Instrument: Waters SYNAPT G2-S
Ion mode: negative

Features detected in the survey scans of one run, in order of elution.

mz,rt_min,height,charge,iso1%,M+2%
443.265,7.07,1.5e3,-,-,-
353.199,7.07,1.3e3,-,-,-
487.291,7.07,9.1e2,-,-,-
444.270,7.07,8.5e2,-,-,-
323.187,7.07,8.2e2,-,-,-
157.014,7.07,5.1e2,-,-,-
419.266,7.13,1.3e3,-,-,-
433.244,7.13,1.2e3,-,-,-
493.243,7.13,1.1e3,-,-,-
499.254,7.13,1.1e3,-,-,-
341.198,7.13,1.1e3,-,-,-
431.265,7.13,1.1e3,-,-,-
514.303,7.13,1.1e3,-,-,-
367.175,7.13,9.4e2,-,-,-
471.218,7.13,6.9e2,-,-,-
611.173,7.13,4.9e2,-,-,-
275.126,7.13,4.3e2,-,-,-
491.322,7.13,3.3e2,-,-,-
245.067,7.21,1.5e3,2,35,-
238.077,7.21,1.4e3,2,35,-
539.285,7.21,1.3e3,1,32,-
239.165,7.21,1.3e3,-,-,-
489.214,7.21,1.2e3,-,-,-
479.263,7.21,8.4e2,-,-,-
489.307,7.21,6.6e2,-,-,-
235.926,7.21,6.3e2,-,-,-
501.306,7.21,6.2e2,-,-,-
239.904,7.21,4.7e2,-,-,-
146.962,7.21,4.6e2,-,-,-
355.213,7.21,3.4e2,-,-,-
469.280,7.27,1.5e3,-,-,-
481.281,7.27,1.1e3,-,-,-
491.226,7.27,1.1e3,-,-,-
509.198,7.27,1.0e3,-,-,-
503.321,7.27,7.3e2,-,-,-
277.143,7.27,7.3e2,-,-,-
351.165,7.27,5.2e2,-,-,-
537.271,7.27,5.0e2,-,-,-
195.912,7.27,4.7e2,-,-,-
513.305,7.27,3.4e2,-,-,-
469.245,7.33,1.3e3,1,29,-
423.224,7.33,1.2e3,-,-,-
393.192,7.33,1.1e3,1,23,-
225.061,7.33,8.4e2,-,-,-
525.273,7.33,3.8e2,-,-,-
474.280,7.33,3.0e2,-,-,-
467.229,7.41,1.3e3,-,-,-
679.368,7.41,1.3e3,-,-,-
457.281,7.41,1.3e3,1,27,-
395.172,7.41,1.1e3,-,-,-
433.282,7.41,9.0e2,-,-,-
471.296,7.41,8.0e2,-,-,-
515.322,7.41,5.0e2,-,-,-
281.177,7.47,1.0e3,-,-,-
470.285,7.47,4.7e2,-,-,-
471.112,7.47,3.3e2,-,-,-
501.310,7.47,2.6e2,-,-,-
535.253,7.55,1.4e3,-,-,-
593.370,7.55,1.3e3,1,42,-
371.208,7.55,1.1e3,-,-,-
383.209,7.55,1.1e3,-,-,-
347.208,7.55,8.7e2,1,35,-
483.297,7.55,8.3e2,-,-,-
381.192,7.55,7.5e2,-,-,-
279.160,7.55,6.6e2,-,-,-
377.234,7.55,5.4e2,-,-,-
505.338,7.55,5.1e2,-,-,-
223.172,7.55,4.4e2,-,-,-
351.185,7.55,4.2e2,-,-,-
480.272,7.55,3.1e2,-,-,-
425.257,7.61,1.2e3,-,-,-
459.297,7.61,7.7e2,-,-,-
449.217,7.61,5.3e2,-,-,-
395.245,7.61,2.7e2,-,-,-
397.187,7.69,1.4e3,-,-,-
485.309,7.69,3.4e2,-,-,-
513.309,7.69,3.2e2,-,-,-
482.283,7.69,3.1e2,-,-,-
176.895,7.69,2.1e2,-,-,-
213.150,7.74,1.4e3,-,-,-
393.172,7.74,1.4e3,1,24,-
473.276,7.74,8.2e2,-,-,-
379.213,7.74,5.1e2,-,-,-
183.013,7.74,4.4e2,-,-,-
328.186,7.74,2.1e2,-,-,-
283.192,7.80,1.5e3,-,-,-
385.225,7.80,9.0e2,-,-,-
361.169,7.80,5.2e2,-,-,-
288.619,7.80,4.2e2,-,-,-
323.190,7.88,5.2e2,-,-,-
256.846,7.88,4.8e2,-,-,-
375.240,7.88,3.9e2,-,-,-
473.314,7.88,3.4e2,-,-,-
267.145,7.88,2.5e2,-,-,-
191.020,7.88,2.3e2,-,-,-
399.237,7.94,5.8e2,-,-,-
102.949,7.94,3.4e2,-,-,-
361.163,7.94,3.1e2,-,-,-
187.943,7.94,3.0e2,-,-,-
441.253,8.02,1.5e3,1,19,-
